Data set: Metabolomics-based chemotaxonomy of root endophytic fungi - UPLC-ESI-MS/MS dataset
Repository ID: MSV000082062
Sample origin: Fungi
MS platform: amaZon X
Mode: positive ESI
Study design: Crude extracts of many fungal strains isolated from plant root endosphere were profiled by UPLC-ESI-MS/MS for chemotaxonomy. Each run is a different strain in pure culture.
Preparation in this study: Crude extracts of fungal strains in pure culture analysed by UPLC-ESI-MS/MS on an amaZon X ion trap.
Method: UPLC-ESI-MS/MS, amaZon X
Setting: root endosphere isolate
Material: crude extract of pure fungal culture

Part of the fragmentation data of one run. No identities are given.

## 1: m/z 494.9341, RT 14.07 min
over 50%: m/z 270.3009
4 to 15%: m/z 242.2528; 298.3300
up to 4%: m/z 477.2950

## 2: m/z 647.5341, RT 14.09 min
over 50%: m/z 603.2930; 629.3124
15 to 50%: m/z 557.3016; 585.3102; 604.2927; 630.2855
4 to 15%: m/z 500.2713; 558.3069; 559.2924; 575.2993; 586.3466; 601.2652; 602.3855; 605.2454; 611.2478; 612.2852; 613.3311; 619.2596; 620.2977; 631.2741; 645.4506
up to 4%: m/z 576.2889

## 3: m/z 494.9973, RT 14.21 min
over 50%: m/z 270.2957
4 to 15%: m/z 183.1474; 227.0845; 242.2444; 255.0856; 265.0886; 271.2930; 283.0711; 298.2876; 310.2654; 312.1492; 363.1816; 381.0905; 384.7093; 395.4488; 403.4257; 457.3314; 463.2910; 475.3549; 476.3325; 477.1480; 477.4272

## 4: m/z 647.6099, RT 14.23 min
over 50%: m/z 603.2777; 629.3182
15 to 50%: m/z 557.3365; 585.2683; 601.3497; 604.2769; 619.3377; 630.3027
4 to 15%: m/z 396.1216; 500.3467; 506.2386; 558.2966; 575.2889; 583.2612; 586.2185; 602.3457; 605.2879; 611.2524; 612.2935; 620.3228; 628.4552; 631.2881

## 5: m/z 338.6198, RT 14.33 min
over 50%: m/z 303.2787; 321.2996
15 to 50%: m/z 304.3219; 322.2356
4 to 15%: m/z 121.1381; 123.1385; 135.1302; 149.1575; 153.0113; 163.1410; 177.0973; 191.2025; 193.1973; 205.2250; 209.1290; 219.1911; 226.1477; 240.2145; 247.2251
up to 4%: m/z 150.9980; 237.1894; 282.3476

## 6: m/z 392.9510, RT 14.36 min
over 50%: m/z 148.9917; 279.0217
15 to 50%: m/z 167.0005; 267.0963; 268.1436; 278.7086; 280.0341; 305.1530; 375.2970
4 to 15%: m/z 113.1227; 149.9790; 195.0468; 241.1480; 248.0818; 249.1493; 251.1448; 260.1506; 269.0953; 281.1489; 291.2083; 323.2059; 376.2344

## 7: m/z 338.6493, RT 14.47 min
over 50%: m/z 303.2492; 321.2894
15 to 50%: m/z 304.2443
4 to 15%: m/z 106.0842; 109.0907; 121.0354; 125.0577; 135.1682; 149.1552; 163.2066; 170.9593; 185.1116; 192.0441; 195.1614; 199.1886; 212.2046; 219.2337; 247.1662; 254.2366; 274.3030; 303.3255; 322.2150

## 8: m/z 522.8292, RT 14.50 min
over 50%: m/z 270.3003; 298.3201
15 to 50%: m/z 271.2712; 299.3735
4 to 15%: m/z 239.1647; 265.2500; 295.1918; 296.2910; 407.2914; 419.2612; 449.2755; 463.2457; 465.3210; 479.3457; 503.3410
up to 4%: m/z 351.1422; 352.2073; 367.1160; 435.4067; 453.4923; 495.2989; 505.9978

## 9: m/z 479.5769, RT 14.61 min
over 50%: m/z 197.0695
15 to 50%: m/z 198.0733; 353.0989
4 to 15%: m/z 236.1780; 279.1415; 281.0532; 311.1084; 317.2867; 336.3978; 354.0998; 379.2731; 398.3975; 421.2483; 424.2718; 432.1210; 452.2094; 453.2572; 460.4709; 462.3570; 463.2928; 463.5602; 464.2926

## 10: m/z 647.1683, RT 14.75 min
over 50%: m/z 603.2740; 629.2903; 645.4500
15 to 50%: m/z 557.2852; 604.2911; 630.3242
4 to 15%: m/z 500.2373; 558.3043; 575.2993; 585.3058; 586.2622; 601.3447; 602.3490; 605.2900; 611.3356; 619.3539; 631.3448
up to 4%: m/z 501.3421; 506.3114; 583.2926; 612.2976; 620.3531

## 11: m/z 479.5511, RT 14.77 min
over 50%: m/z 197.0741; 239.0454
15 to 50%: m/z 321.0219; 329.2910; 338.0460; 349.0370; 354.1162; 355.0692; 368.9999; 383.4287; 401.9425; 418.2817; 419.1798; 426.1487; 429.5217; 434.2331; 435.3873; 436.2986; 461.4029; 462.2659; 463.4485; 470.2719

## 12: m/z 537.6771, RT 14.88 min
over 50%: m/z 255.0881
15 to 50%: m/z 256.1300
4 to 15%: m/z 197.0461; 213.1083; 479.4017; 491.3366
up to 4%: m/z 195.1346; 425.1631

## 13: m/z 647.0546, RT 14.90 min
over 50%: m/z 603.3031; 629.3216
15 to 50%: m/z 557.3042; 601.3029; 604.2675; 619.3415; 630.2507
4 to 15%: m/z 472.2468; 500.2537; 506.2946; 558.2597; 575.3251; 577.3590; 585.3170; 586.2687; 602.3411; 605.2874; 611.3165; 612.2979; 620.3215; 631.3577; 645.3657

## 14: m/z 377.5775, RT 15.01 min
over 50%: m/z 157.1115; 159.0995; 171.0861
15 to 50%: m/z 197.0964; 251.1550; 253.1678
4 to 15%: m/z 129.1341; 131.0761; 142.0844; 143.0931; 155.1123; 158.1209; 160.1065; 172.0821; 183.1152; 185.1302; 199.1214; 209.1014; 211.1040; 252.1306; 254.1975; 293.1559

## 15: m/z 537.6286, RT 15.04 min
over 50%: m/z 255.1033
15 to 50%: m/z 506.4271
4 to 15%: m/z 197.0868; 206.9810; 213.0058; 215.0968; 256.1210; 257.1356; 268.0193; 341.2128; 401.2875; 434.4521; 477.3294; 497.2708; 504.3181; 507.3759; 518.4150; 520.2360
up to 4%: m/z 254.1105; 261.1057; 284.2303; 527.4283

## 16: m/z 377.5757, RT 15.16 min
over 50%: m/z 159.0923; 171.0996; 251.1647; 293.1919
15 to 50%: m/z 157.0764; 197.1453; 199.1287; 211.1230; 252.1258; 253.1632; 294.1973; 297.1975; 307.1678
4 to 15%: m/z 172.0868; 183.0838; 185.0863; 195.0732; 209.1143; 223.1436; 249.0910; 283.2074; 335.2663

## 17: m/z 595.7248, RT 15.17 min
over 50%: m/z 313.1407
15 to 50%: m/z 255.1340; 271.1260
4 to 15%: m/z 314.1242
up to 4%: m/z 213.0434; 256.1141; 272.0992; 577.2350

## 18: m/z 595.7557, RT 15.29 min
over 50%: m/z 313.1741
15 to 50%: m/z 255.1452; 314.1812
4 to 15%: m/z 271.1026; 577.2067
up to 4%: m/z 256.1811

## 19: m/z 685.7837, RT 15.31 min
over 50%: m/z 515.2723; 666.2947
15 to 50%: m/z 196.0543; 272.9603; 288.1468; 498.3968; 553.4650; 588.4910; 599.4450; 600.3215; 603.2975; 607.9907; 612.5220; 640.1987; 643.2992; 646.3342; 663.0579; 665.5270; 668.3044; 677.8804; 680.3262; 681.5189

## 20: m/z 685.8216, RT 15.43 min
over 50%: m/z 515.2485
15 to 50%: m/z 405.1700; 407.1473; 459.2718; 527.1498; 577.5847; 599.1494; 600.4905; 625.3705; 640.2127; 640.4586; 674.8912
4 to 15%: m/z 429.2160; 447.8034; 463.1781; 485.3968; 488.1788; 507.4600; 594.3032; 601.5234; 631.3656; 652.4696

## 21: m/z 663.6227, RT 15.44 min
over 50%: m/z 551.2917; 607.3171
15 to 50%: m/z 495.2524; 496.2594; 552.2668; 608.2789
4 to 15%: m/z 549.2957
up to 4%: m/z 336.1700; 489.4112; 497.3085; 553.3693

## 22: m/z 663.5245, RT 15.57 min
over 50%: m/z 551.2609; 607.3375
15 to 50%: m/z 336.1707; 495.2566; 496.2280; 549.3091; 552.2725; 608.3203
4 to 15%: m/z 449.2183; 489.3264; 550.2704; 643.3727; 644.3217; 647.2626
up to 4%: m/z 218.1859; 354.0993; 405.1891; 450.2031; 467.2569; 511.3218; 553.2529; 617.2789

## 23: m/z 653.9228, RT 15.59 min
over 50%: m/z 371.1968
15 to 50%: m/z 313.1739; 329.1696; 372.2222
4 to 15%: m/z 271.1362; 314.1732; 317.1482; 373.1857; 597.2611
up to 4%: m/z 318.1930; 330.1484; 374.2049; 375.2307; 598.2122; 617.3140

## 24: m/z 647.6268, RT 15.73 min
over 50%: m/z 603.2887; 629.2841
15 to 50%: m/z 557.3060; 585.2612; 601.3149; 604.2859; 619.3094; 630.3559
4 to 15%: m/z 500.2514; 558.2495; 575.2885; 586.2722; 602.2775; 605.2817; 611.3018; 612.3427; 620.3010; 631.3164
up to 4%: m/z 472.2396; 501.2926; 506.3192; 645.4855

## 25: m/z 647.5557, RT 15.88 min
over 50%: m/z 603.2902; 629.3046
15 to 50%: m/z 557.2879; 585.3069; 601.3539; 604.2844; 630.2902
4 to 15%: m/z 389.2068; 500.3120; 501.2944; 558.3007; 575.2965; 586.2549; 602.3903; 605.2806; 611.2269; 619.2766; 620.2518; 631.3317
up to 4%: m/z 472.2812; 506.3033; 645.3687

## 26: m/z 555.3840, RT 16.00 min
over 50%: m/z 519.4195
15 to 50%: m/z 520.3163
4 to 15%: m/z 237.1283; 273.1470; 274.1056; 313.1249; 327.0864; 371.1552; 389.1554; 397.3479; 461.3925; 462.3136; 511.2888; 512.2576; 521.2885; 536.4631; 539.3337; 553.3409
up to 4%: m/z 308.9648; 500.2418; 509.3076; 537.3293

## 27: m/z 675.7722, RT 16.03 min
over 50%: m/z 631.3032; 657.3278
15 to 50%: m/z 585.3220; 632.2971; 639.4036; 658.3150
4 to 15%: m/z 336.0608; 350.1851; 528.3242; 534.2287; 549.2609; 563.2892; 586.2999; 603.3194; 613.2714; 614.2682; 629.4045; 630.3582; 633.2552; 640.3776; 647.3247; 659.2837

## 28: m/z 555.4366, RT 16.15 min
over 50%: m/z 519.3871
15 to 50%: m/z 461.3994; 520.3768
4 to 15%: m/z 273.1133; 521.4374
up to 4%: m/z 237.0710; 327.0950; 445.2846; 462.2654; 493.0753; 511.2141; 536.3005

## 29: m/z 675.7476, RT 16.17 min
over 50%: m/z 631.3325; 657.3130
15 to 50%: m/z 336.0856; 350.1729; 563.2808; 585.3173; 613.3231; 629.3475; 632.2927; 633.3711; 647.3530; 658.3608
4 to 15%: m/z 336.2714; 528.3350; 549.2549; 603.3879; 614.4000; 630.3138; 639.3660; 640.3177; 648.5292; 659.3228

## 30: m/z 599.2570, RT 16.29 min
over 50%: m/z 313.1630
15 to 50%: m/z 255.1259; 271.1581; 314.1857
4 to 15%: m/z 213.0220; 301.1091; 320.3033; 347.1160; 371.2064; 396.3309; 405.1194; 429.2631; 449.0418; 467.2596; 505.3930; 512.2289; 555.2137; 556.1920; 561.3656; 582.5100; 583.2521; 597.3265
